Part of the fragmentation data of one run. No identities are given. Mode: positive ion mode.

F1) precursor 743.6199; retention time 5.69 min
184.0531  1
741.6035  9
743.6191  100

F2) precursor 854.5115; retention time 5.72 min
180.0808  34
228.0847  100
256.0815  87
264.1084  21
288.1096  70
293.2135  39
306.1211  96
311.2247  71
324.1325  90
325.1357  18
417.3086  21
435.3196  75
436.3228  26
453.3310  36

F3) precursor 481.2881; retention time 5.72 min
325.2016  2
353.1991  3
355.2147  54
356.2179  13
371.2091  8
372.2146  2
479.2718  16
481.2873  100

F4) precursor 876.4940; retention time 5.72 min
135.0914  1
286.0930  1
346.1160  4
553.3497  1
655.3827  1
876.4934  100

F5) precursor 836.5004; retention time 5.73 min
180.0810  19
228.0847  49
256.0815  44
288.1094  40
293.2133  27
306.1209  52
311.2246  15
324.1324  51
417.3086  11
435.3196  57
436.3229  20
453.3308  24
481.2880  100
482.2924  26

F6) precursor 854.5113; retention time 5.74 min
180.0810  33
228.0845  100
229.0883  16
256.0814  82
264.1079  18
288.1096  63
293.2136  38
306.1210  78
311.2249  65
324.1325  73
417.3079  20
435.3195  66
436.3224  21
453.3309  29

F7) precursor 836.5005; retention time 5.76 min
180.0810  22
184.0528  47
228.0847  33
256.0815  41
288.1110  28
293.2123  19
306.1217  38
324.1320  27
377.2595  18
435.3210  33
479.2714  30
481.2896  100
482.2928  19
483.3398  32

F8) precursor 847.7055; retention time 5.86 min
149.1081  1
184.0521  16
337.2640  2
661.5028  1
843.6690  3
844.4915  1
844.6761  6
845.6838  6
847.7058  100

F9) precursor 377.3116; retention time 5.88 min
93.0401  4
107.0572  4
142.0533  10
149.1093  9
157.0783  100
158.0824  12
159.0940  57
160.0977  8
171.0950  9
183.0962  4
197.1131  6
251.1634  7
252.1696  5
377.3114  72

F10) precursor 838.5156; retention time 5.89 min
180.0809  33
201.1445  16
228.0846  88
256.0814  83
264.1082  19
288.1095  70
295.2289  100
296.2321  24
306.1213  91
307.1243  17
324.1329  87
437.3349  37
455.3463  52
456.3493  20

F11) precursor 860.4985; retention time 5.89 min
286.0951  1
346.1161  7
347.1189  1
639.3848  1
860.4976  100

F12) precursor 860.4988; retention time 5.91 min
184.0517  1
202.0631  1
286.0918  1
346.1162  7
347.1199  1
639.3856  1
860.4976  100

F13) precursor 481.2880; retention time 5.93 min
355.2148  47
356.2183  11
373.2266  2
481.2881  100

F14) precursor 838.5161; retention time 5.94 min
180.0809  27
201.1441  18
203.1610  21
228.0846  100
256.0813  83
264.1058  20
288.1103  57
295.2288  93
296.2324  20
306.1220  66
324.1324  65
437.3374  33
455.3462  44
481.2873  57

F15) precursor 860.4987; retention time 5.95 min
95.0568  5
121.0741  9
135.0918  5
149.1095  4
161.1100  8
163.1258  8
177.1427  5
184.0524  11
203.1631  7
346.1147  5
481.2909  27
482.2910  8
858.6603  5
860.4998  100

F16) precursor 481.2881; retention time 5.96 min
355.2148  48
356.2194  12
479.3087  2
481.2877  100

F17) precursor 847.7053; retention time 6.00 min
184.0524  1
661.5048  1
662.5143  1
785.4970  1
786.5006  1
844.5073  1
844.5723  1
844.6658  1
845.5761  1
845.6843  3
847.7052  100

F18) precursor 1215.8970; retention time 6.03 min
145.0833  1
184.0547  1
278.2070  1
295.2153  3
296.2187  1
483.3067  1
758.5913  1
759.5870  1
921.6659  1
922.6774  2
1212.8740  1
1212.9485  1
1213.8818  6
1215.8938  100

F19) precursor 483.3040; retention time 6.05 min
81.0391  3
93.0414  2
95.0561  3
109.0732  5
123.0898  3
135.0913  4
149.1096  3
163.1264  4
355.2141  5
357.2309  46
358.2336  10
375.2399  3
481.2868  7
483.3029  100

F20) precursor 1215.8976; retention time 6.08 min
123.0900  1
147.0942  1
177.1402  1
277.2022  2
278.2049  2
279.2159  1
295.2144  12
296.2166  6
297.2213  2
1086.8575  1
1087.8442  1
1197.8927  1
1213.8895  2
1215.8960  100

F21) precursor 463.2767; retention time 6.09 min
355.2150  50
356.2183  12
463.2764  100

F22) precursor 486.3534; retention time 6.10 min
69.0368  6
83.0555  15
105.0414  6
109.0743  6
125.1071  28
161.0409  8
163.0894  9
191.0862  19
217.1416  9
245.1374  20
315.2182  100
316.2234  20
483.3016  8
483.3740  6

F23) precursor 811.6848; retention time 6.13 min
184.0525  36
185.0573  2
809.6675  5
811.6832  100

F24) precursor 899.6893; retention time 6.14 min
135.0919  5
149.1099  4
163.1260  5
177.1422  5
203.1605  4
791.6201  5
897.7586  100

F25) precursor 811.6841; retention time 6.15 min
184.0527  60
809.6658  7
811.6836  100

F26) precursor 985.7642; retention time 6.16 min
123.0905  40
135.0910  59
147.0926  43
149.1091  70
163.1259  54
177.1429  53
189.1435  38
191.1588  37
203.1617  37
217.1766  43
679.6171  48
680.6232  37
859.6877  100
860.6890  55

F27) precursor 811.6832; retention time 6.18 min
184.0527  9
809.6635  2
811.6831  100

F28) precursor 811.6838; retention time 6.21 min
184.0529  2
811.6835  100

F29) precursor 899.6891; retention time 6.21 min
95.0554  45
109.0732  64
121.0751  62
123.0904  58
135.0923  77
137.1078  43
149.1100  92
161.1084  47
163.1258  76
189.1427  70
203.1599  54
611.5515  51
791.6192  90
897.7570  100

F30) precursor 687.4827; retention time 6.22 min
135.0903  2
149.1086  2
317.1954  5
335.2081  9
391.2375  7
547.3655  2
685.4650  44
687.4811  100

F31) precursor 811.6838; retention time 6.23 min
184.0522  1
811.6840  100

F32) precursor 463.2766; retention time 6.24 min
355.2148  34
356.2179  9
463.2765  100

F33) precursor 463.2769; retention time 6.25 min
355.2147  36
356.2173  9
463.2765  100

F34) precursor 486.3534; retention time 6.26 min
107.0582  5
109.0369  10
121.0747  5
125.1067  5
135.0916  6
147.0929  7
149.1086  41
163.1266  6
173.0742  6
191.0864  21
219.1930  17
245.1372  12
315.2198  100
316.2236  24

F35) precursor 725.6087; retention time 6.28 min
725.6080  100

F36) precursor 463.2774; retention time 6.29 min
105.0426  3
107.0584  4
111.0858  2
123.0903  3
135.0905  3
149.1074  3
177.0369  2
187.1282  3
257.2101  3
339.2991  2
355.2142  35
356.2188  8
461.3310  2
463.2762  100

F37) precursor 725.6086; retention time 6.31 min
723.5859  1
725.6085  100

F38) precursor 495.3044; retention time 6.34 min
236.1333  2
355.2142  22
356.2204  4
373.2287  1
380.3823  1
463.2808  1
493.3325  1
493.3877  1
495.3044  100

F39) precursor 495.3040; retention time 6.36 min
355.2149  31
356.2176  6
495.3037  100

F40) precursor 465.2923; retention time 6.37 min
357.2300  27
358.2348  9
375.2413  2
463.2814  3
465.2916  100

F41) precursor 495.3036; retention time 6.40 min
236.1319  2
355.2151  48
356.2169  15
373.2297  3
495.3048  100

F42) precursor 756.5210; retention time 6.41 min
149.1085  4
161.1105  4
317.2350  11
337.2662  4
597.4857  100
598.4905  51
599.4952  15
671.5259  6

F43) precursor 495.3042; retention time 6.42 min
355.2148  57
356.2188  16
373.2314  3
495.3035  100

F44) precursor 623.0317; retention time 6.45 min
125.9652  5
289.9300  5
331.9400  9
351.9485  8
393.9628  14
413.9670  14
415.9643  11
455.9818  15
475.9887  17
477.9844  37
540.0028  91
541.0059  9
558.0143  26
623.0310  100

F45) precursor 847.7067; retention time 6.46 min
159.0907  1
175.0130  1
184.0518  4
231.1936  1
277.2045  1
575.4987  2
659.4845  1
761.5723  1
844.4957  1
844.5840  1
844.6659  1
845.5769  2
845.6872  6
847.7054  100

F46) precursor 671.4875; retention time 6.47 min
95.0577  1
184.0539  1
301.2018  2
317.1953  1
319.2141  5
320.2123  1
329.2811  1
335.2487  1
375.2414  6
376.2468  2
575.5038  2
668.4497  1
669.4688  4
671.4867  100

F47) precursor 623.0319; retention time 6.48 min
289.9303  4
331.9447  9
351.9496  7
393.9618  16
413.9713  12
415.9657  14
455.9813  19
457.9808  5
475.9906  16
477.9841  26
540.0046  88
541.0042  8
558.0181  23
623.0314  100

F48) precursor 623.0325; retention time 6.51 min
289.9291  6
331.9423  9
351.9521  7
393.9613  23
413.9684  11
415.9639  14
455.9827  14
457.9763  6
475.9884  18
477.9852  40
540.0038  85
541.0116  8
558.0164  30
623.0312  100

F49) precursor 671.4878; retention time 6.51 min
317.1975  20
373.2270  7
374.2311  4
575.4984  4
669.4722  100
671.4847  37

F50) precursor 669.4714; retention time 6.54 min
317.1975  11
318.1998  3
353.2202  2
373.2289  5
374.2314  2
409.2502  2
410.2561  2
622.0264  3
665.5099  1
666.4998  33
667.5004  10
669.4708  100

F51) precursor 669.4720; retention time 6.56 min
137.0721  2
317.1963  18
318.2012  5
337.2585  2
354.2201  2
373.2300  10
375.2389  3
409.2492  3
410.2563  2
575.4990  2
622.0362  6
666.5031  34
667.5026  9
669.4719  100

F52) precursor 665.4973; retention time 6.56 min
109.0742  2
277.2015  4
317.1973  15
337.2654  4
351.2038  3
353.2195  10
373.2246  9
409.2510  7
495.2600  2
622.0232  8
623.0327  4
662.4789  3
663.4819  30
665.4949  100

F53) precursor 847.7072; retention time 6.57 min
135.0965  1
137.0352  1
151.0868  1
163.1259  1
184.0526  5
229.8707  2
313.2669  1
437.1913  1
575.4998  1
799.6132  1
844.6784  1
845.5641  1
845.6895  6
847.7048  100

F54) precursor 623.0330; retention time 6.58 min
331.9402  8
353.9460  5
355.0597  5
393.9616  15
413.9706  11
415.9639  12
455.9813  15
457.9793  6
475.9894  23
477.9865  38
540.0033  93
541.0012  7
558.0138  26
623.0327  100

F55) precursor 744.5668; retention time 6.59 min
93.0413  23
184.0534  45
272.2452  24
275.2236  26
280.2505  35
290.2363  27
292.2505  100
293.2468  23
461.2011  42
546.4875  36
547.4883  19
564.4950  47
741.4482  79
742.4454  38

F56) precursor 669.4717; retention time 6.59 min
317.1974  27
318.2003  8
373.2280  14
374.2339  4
575.4939  3
622.0294  11
666.5005  11
667.4541  77
669.4716  100

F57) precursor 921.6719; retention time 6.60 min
184.0516  2
305.9673  1
337.2610  2
365.0966  1
437.1912  1
802.5266  2
859.6780  1
885.6409  1
903.6589  4
904.6805  3
905.6650  2
917.7771  1
919.6427  3
921.6718  100

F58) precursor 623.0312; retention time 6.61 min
289.9286  5
331.9421  10
353.9471  6
393.9616  13
413.9721  8
415.9630  12
455.9804  16
457.9780  5
475.9871  17
477.9843  32
540.0028  86
541.0070  6
558.0156  27
623.0327  100

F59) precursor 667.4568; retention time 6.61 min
135.0901  2
317.1960  16
318.2011  3
333.1970  3
351.2007  2
373.2260  13
374.2288  4
622.0225  5
623.0330  2
664.4775  14
664.9391  2
665.4946  7
665.5394  8
667.4548  100

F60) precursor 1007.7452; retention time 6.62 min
109.0734  2
184.0487  1
245.2101  1
289.1911  1
477.4670  1
842.3833  1
886.6695  1
989.7369  2
990.7336  2
991.7612  1
1004.8544  1
1005.6638  1
1005.7319  2
1007.7454  100

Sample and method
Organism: Gymnopilus ventricosus
Instrument: impact HD
Study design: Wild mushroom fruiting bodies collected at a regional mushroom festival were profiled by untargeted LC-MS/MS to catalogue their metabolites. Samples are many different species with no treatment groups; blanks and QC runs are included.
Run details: material: mushroom fruiting body tissue; extract: methanol; setting: wild collected, mushroom festival, rural
Title: Mount Pisgah Mushrooms 2019 Samples
